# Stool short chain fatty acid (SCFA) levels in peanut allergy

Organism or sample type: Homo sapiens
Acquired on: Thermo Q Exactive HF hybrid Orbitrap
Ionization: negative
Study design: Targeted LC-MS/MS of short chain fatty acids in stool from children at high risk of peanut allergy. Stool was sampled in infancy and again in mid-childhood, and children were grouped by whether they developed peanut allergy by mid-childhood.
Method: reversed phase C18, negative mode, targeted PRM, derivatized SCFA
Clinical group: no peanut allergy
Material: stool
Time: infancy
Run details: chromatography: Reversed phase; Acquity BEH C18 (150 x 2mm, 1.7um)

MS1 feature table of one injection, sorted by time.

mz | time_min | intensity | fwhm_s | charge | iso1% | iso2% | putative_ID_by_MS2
215.009 | 6.83 | 3.3e4 | 4 | - | - | - |
366.055 | 6.84 | 3.7e4 | 4 | 1 | 12 | - |
252.062 | 6.84 | 3.3e5 | 5 | 1 | 11 | - |
320.050 | 6.85 | 3.8e4 | 3 | - | - | - |
213.158 | 6.85 | 3.5e4 | 1 | - | - | - |
206.057 | 6.86 | 1.5e5 | 3 | 1 | 10 | - |
213.047 | 6.86 | 4.9e4 | 2 | - | - | - |
192.928 | 6.88 | 9.1e4 | 5 | - | - | - |
187.097 | 6.88 | 7.2e4 | 9 | - | - | - |
325.117 | 6.89 | 4.3e4 | 3 | - | - | - |
311.003 | 6.90 | 7.9e4 | 5 | - | - | - |
321.031 | 6.90 | 3.7e4 | 5 | - | - | - |
482.127 | 6.90 | 2.6e4 | 4 | - | - | - |
276.100 | 6.91 | 6.2e5 | 5 | 1 | 11 | - |
309.995 | 6.91 | 2.6e5 | 6 | 1 | 11 | 64 |
463.192 | 6.91 | 1.1e5 | 4 | 1 | 15 | 35 |
428.219 | 6.91 | 7.5e4 | 3 | - | - | - |
320.023 | 6.91 | 5.7e4 | 5 | - | - | - |
347.998 | 6.91 | 3.9e4 | 4 | - | - | - |
259.109 | 6.91 | 6.1e5 | 4 | 1 | 16 | - |
331.040 | 6.91 | 3.9e4 | 3 | - | - | - |
213.103 | 6.92 | 6.1e7 | 4 | 1 | 10 | 1 |
327.097 | 6.92 | 3.5e6 | 5 | 1 | 12 | 1 |
249.081 | 6.92 | 3.0e6 | 4 | 1 | 10 | 33 |
214.101 | 6.92 | 6.6e5 | 5 | - | - | - |
209.076 | 6.92 | 2.4e5 | 1 | - | - | - |
426.014 | 6.92 | 2.2e5 | 4 | 1 | 15 | - |
281.091 | 6.92 | 2.2e5 | 5 | 1 | 10 | - |
311.071 | 6.92 | 6.9e4 | 4 | - | - | - |
303.136 | 6.92 | 6.3e4 | 4 | - | - | - |
170.097 | 6.92 | 4.4e4 | 3 | - | - | - |
313.990 | 6.92 | 4.2e4 | 6 | - | - | - |
494.001 | 6.92 | 3.8e4 | 3 | - | - | - |
265.951 | 6.92 | 3.7e4 | 71 | - | - | - |
250.078 | 6.92 | 3.0e4 | 5 | - | - | - |
317.025 | 6.92 | 3.0e4 | 4 | - | - | - |
488.129 | 6.92 | 2.8e4 | 3 | - | - | - |
322.022 | 6.92 | 2.7e4 | 5 | - | - | - |
427.215 | 6.92 | 3.4e5 | 3 | - | - | - |
358.027 | 6.92 | 2.0e5 | 4 | 1 | 11 | - |
326.091 | 6.92 | 1.0e5 | 5 | - | - | - |
311.081 | 6.92 | 1.0e5 | 4 | 1 | 15 | - |
315.029 | 6.92 | 6.2e4 | 5 | - | - | - |
416.132 | 6.92 | 6.0e4 | 2 | - | - | - |
313.000 | 6.92 | 5.2e4 | 4 | - | - | - |
388.011 | 6.92 | 3.8e4 | 4 | - | - | - |
343.167 | 6.92 | 3.5e4 | 4 | - | - | - |
250.071 | 6.92 | 3.1e4 | 4 | - | - | - |
212.098 | 6.93 | 1.8e6 | 4 | - | - | - |
248.074 | 6.93 | 8.9e4 | 4 | - | - | - |
205.935 | 6.93 | 4.2e4 | 130 | - | - | - |
328.094 | 6.93 | 3.8e4 | 5 | - | - | - |
215.104 | 6.93 | 5.8e4 | 5 | - | - | - |
422.184 | 6.94 | 6.4e4 | 3 | 1 | 25 | - |
210.076 | 6.95 | 7.7e4 | 3 | - | - | - |
206.972 | 6.95 | 7.0e4 | 2 | - | - | - |
232.763 | 6.95 | 3.6e4 | 9 | - | - | - |
230.766 | 6.95 | 2.8e4 | 10 | - | - | - |
234.761 | 6.95 | 2.6e4 | 7 | - | - | - |
276.060 | 6.95 | 5.0e4 | 4 | - | - | - |
211.091 | 6.95 | 2.6e4 | 4 | - | - | - |
254.078 | 6.96 | 9.2e4 | 4 | - | - | - |
227.092 | 6.96 | 5.8e4 | 6 | - | - | - |
420.983 | 6.96 | 4.3e4 | 4 | - | - | - |
208.072 | 6.96 | 1.2e7 | 4 | 1 | 10 | - |
244.049 | 6.96 | 5.0e5 | 4 | 1 | 10 | 33 |
226.978 | 6.96 | 1.7e5 | 8 | - | - | - |
209.070 | 6.96 | 1.4e5 | 4 | - | - | - |
170.943 | 6.96 | 5.6e4 | 66 | - | - | - |
352.995 | 6.96 | 4.1e4 | 3 | - | - | - |
232.914 | 6.96 | 3.7e4 | 110 | - | - | - |
322.065 | 6.97 | 8.7e5 | 4 | 1 | 13 | 1 |
271.068 | 6.97 | 1.3e5 | 5 | 1 | 11 | - |
197.075 | 6.97 | 9.5e4 | 69 | - | - | - |
304.963 | 6.98 | 8.8e4 | 4 | 1 | 12 | 70 |
157.011 | 6.99 | 4.1e4 | 2 | - | - | - |
227.092 | 7.02 | 5.6e4 | 22 | - | - | - |
319.080 | 7.12 | 4.2e4 | 3 | 1 | 10 | - |
197.963 | 7.16 | 1.3e5 | 17 | - | - | - |
363.977 | 7.32 | 2.8e4 | 4 | 1 | 20 | 80 |
266.078 | 7.33 | 3.5e6 | 4 | 1 | 11 | 1 |
234.052 | 7.33 | 1.1e6 | 4 | 1 | 11 | 1 |
267.076 | 7.33 | 3.6e4 | 4 | 1 | 9 | 15 |
302.055 | 7.33 | 1.9e5 | 4 | 1 | 12 | 30 |
329.074 | 7.33 | 1.3e5 | 4 | 1 | 12 | - |
362.969 | 7.33 | 9.7e4 | 5 | 1 | 7 | 72 |
334.066 | 7.33 | 7.5e4 | 4 | 1 | 16 | - |
380.071 | 7.34 | 4.5e5 | 4 | 1 | 14 | - |
184.915 | 7.34 | 5.8e4 | 19 | - | - | - |
302.039 | 7.34 | 3.6e4 | 4 | 1 | 14 | - |
232.914 | 7.34 | 3.1e4 | 64 | - | - | - |
260.044 | 7.35 | 1.2e5 | 3 | 1 | 8 | - |
306.050 | 7.35 | 7.6e4 | 3 | 1 | 9 | - |
227.092 | 7.35 | 4.7e4 | 11 | - | - | - |
420.214 | 7.37 | 6.0e4 | 3 | 1 | 25 | - |
410.137 | 7.40 | 6.3e4 | 4 | 1 | 17 | - |
296.144 | 7.41 | 1.4e5 | 4 | 1 | 15 | - |
272.035 | 7.45 | 1.8e5 | 3 | 1 | 12 | 5 |
253.050 | 7.45 | 6.8e4 | 3 | 1 | 15 | - |
210.051 | 7.48 | 5.5e4 | 3 | 1 | 10 | - |
349.079 | 7.54 | 5.5e4 | 4 | 1 | 20 | - |
286.083 | 7.55 | 1.5e6 | 3 | 1 | 16 | 1 |
322.060 | 7.55 | 6.6e4 | 3 | 1 | 17 | 36 |
400.076 | 7.55 | 2.1e5 | 3 | 1 | 17 | 2 |
354.071 | 7.55 | 1.1e5 | 3 | 1 | 16 | - |
196.024 | 7.58 | 2.6e4 | 2 | - | - | - |
220.072 | 7.67 | 4.3e4 | 3 | 1 | 12 | - |
197.963 | 7.72 | 1.3e5 | 40 | 1 | 3 | - |
220.072 | 7.76 | 9.4e4 | 4 | 1 | 11 | - |
265.926 | 7.83 | 1.6e5 | 4 | 1 | 7 | 14 |
302.182 | 7.84 | 4.2e4 | 3 | 1 | 17 | - |
252.099 | 7.85 | 2.7e4 | 3 | 1 | 13 | - |
364.095 | 7.90 | 2.6e4 | 3 | 1 | 13 | - |
250.102 | 7.90 | 2.8e4 | 3 | 1 | 11 | - |
201.113 | 7.93 | 7.9e4 | 9 | - | - | - |
252.012 | 7.95 | 1.8e5 | 4 | 1 | 9 | - |
192.928 | 7.95 | 1.3e5 | 76 | - | - | - |
277.047 | 7.96 | 5.8e4 | 2 | 1 | 13 | - |
220.072 | 7.98 | 7.3e4 | 3 | 1 | 12 | - |
229.132 | 8.03 | 2.7e4 | 3 | - | - | - |
228.125 | 8.04 | 6.5e4 | 3 | - | - | - |
300.099 | 8.05 | 9.6e4 | 3 | 1 | 13 | - |
170.943 | 8.05 | 6.2e4 | 4 | - | - | - |
205.935 | 8.05 | 4.3e4 | 14 | - | - | - |
341.105 | 8.06 | 4.0e4 | 5 | - | - | - |
321.998 | 8.06 | 3.0e5 | 6 | - | - | - |
360.001 | 8.06 | 3.7e4 | 5 | - | - | - |
370.029 | 8.07 | 2.7e5 | 4 | 1 | 8 | - |
343.043 | 8.07 | 9.5e4 | 3 | - | - | - |
400.014 | 8.07 | 4.3e4 | 4 | - | - | - |
334.025 | 8.07 | 3.8e4 | 4 | - | - | - |
182.101 | 8.07 | 3.1e4 | 3 | - | - | - |
332.922 | 8.07 | 2.7e4 | 6 | - | - | - |
225.107 | 8.08 | 1.1e8 | 3 | 1 | 11 | 1 |
261.084 | 8.08 | 5.8e6 | 4 | 1 | 11 | 33 |
339.100 | 8.08 | 4.2e6 | 5 | 1 | 14 | - |
451.222 | 8.08 | 1.1e6 | 2 | 1 | 18 | - |
288.103 | 8.08 | 9.6e5 | 4 | 1 | 12 | - |
271.113 | 8.08 | 8.9e5 | 4 | 1 | 13 | - |
293.095 | 8.08 | 4.0e5 | 4 | 1 | 14 | - |
438.017 | 8.08 | 2.7e5 | 4 | 1 | 15 | - |
487.198 | 8.08 | 2.5e5 | 3 | 1 | 25 | 35 |
323.995 | 8.08 | 2.1e5 | 6 | 1 | 10 | - |
323.084 | 8.08 | 1.2e5 | 4 | - | - | - |
327.032 | 8.08 | 1.2e5 | 4 | - | - | - |
323.006 | 8.08 | 1.0e5 | 4 | - | - | - |
332.027 | 8.08 | 1.0e5 | 4 | - | - | - |
206.972 | 8.08 | 8.1e4 | 78 | - | - | - |
355.170 | 8.08 | 6.2e4 | 3 | - | - | - |
329.028 | 8.08 | 4.6e4 | 4 | - | - | - |
333.035 | 8.08 | 4.3e4 | 4 | - | - | - |
301.123 | 8.08 | 2.9e4 | 4 | - | - | - |
226.104 | 8.08 | 1.1e6 | 4 | 1 | 11 | 8 |
323.074 | 8.08 | 8.5e4 | 4 | - | - | - |
262.081 | 8.08 | 7.5e4 | 3 | - | - | - |
315.139 | 8.08 | 7.3e4 | 4 | - | - | - |
325.003 | 8.08 | 5.9e4 | 4 | - | - | - |
157.011 | 8.08 | 5.9e4 | 75 | - | - | - |
340.097 | 8.08 | 5.6e4 | 5 | - | - | - |
209.112 | 8.08 | 4.3e4 | 4 | - | - | - |
313.123 | 8.08 | 3.5e4 | 4 | - | - | - |
165.018 | 8.08 | 3.2e4 | 3 | - | - | - |
436.021 | 8.08 | 3.2e4 | 3 | - | - | - |
224.101 | 8.09 | 4.3e5 | 3 | - | - | - |
323.001 | 8.09 | 3.3e4 | 6 | - | - | - |
448.203 | 8.10 | 3.6e4 | 2 | - | - | - |
258.065 | 8.10 | 8.3e4 | 4 | - | - | - |
296.144 | 8.10 | 4.6e4 | 3 | - | - | - |
222.088 | 8.11 | 1.7e6 | 4 | 1 | 10 | - | C10H12N3O3-
225.046 | 8.11 | 3.8e5 | 2 | - | - | - |
170.943 | 8.11 | 4.7e4 | 1 | - | - | - |
260.062 | 8.11 | 3.2e4 | 3 | - | - | - |
285.084 | 8.11 | 2.8e4 | 2 | - | - | - |
338.094 | 8.11 | 2.8e4 | 3 | - | - | - |
444.127 | 8.11 | 5.6e4 | 3 | - | - | - |
336.081 | 8.12 | 9.7e4 | 3 | 1 | 21 | - |
232.914 | 8.12 | 2.7e4 | 12 | - | - | - |
229.132 | 8.15 | 2.1e5 | 3 | 1 | 12 | - |
368.053 | 8.16 | 3.0e4 | 3 | - | - | - |
164.956 | 8.16 | 9.3e4 | 7 | - | - | - |
170.943 | 8.17 | 6.0e4 | 4 | - | - | - |
254.060 | 8.17 | 2.6e5 | 4 | 1 | 12 | - |
212.910 | 8.17 | 3.2e4 | 49 | - | - | - |
334.025 | 8.17 | 3.0e4 | 4 | - | - | - |
210.884 | 8.18 | 3.6e4 | 11 | - | - | - |
265.950 | 8.18 | 2.8e4 | 6 | - | - | - |
315.139 | 8.18 | 6.4e4 | 5 | - | - | - |
340.097 | 8.18 | 4.0e4 | 6 | - | - | - |
293.095 | 8.19 | 3.8e5 | 5 | 1 | 14 | - |
323.075 | 8.19 | 7.1e4 | 4 | - | - | - |
182.101 | 8.19 | 3.0e4 | 4 | - | - | - |
420.012 | 8.19 | 2.6e4 | 3 | - | - | - |
261.084 | 8.19 | 4.5e6 | 4 | 1 | 12 | 34 |
451.222 | 8.19 | 1.2e6 | 3 | 1 | 18 | 2 |
288.103 | 8.19 | 9.4e5 | 5 | 1 | 11 | - |
226.104 | 8.19 | 7.8e5 | 4 | 1 | 12 | 7 |
370.029 | 8.19 | 2.5e5 | 4 | 1 | 13 | - |
438.017 | 8.19 | 2.5e5 | 5 | 1 | 14 | - |
487.198 | 8.19 | 2.1e5 | 4 | 1 | 29 | 30 |
323.006 | 8.19 | 1.2e5 | 5 | - | - | - |
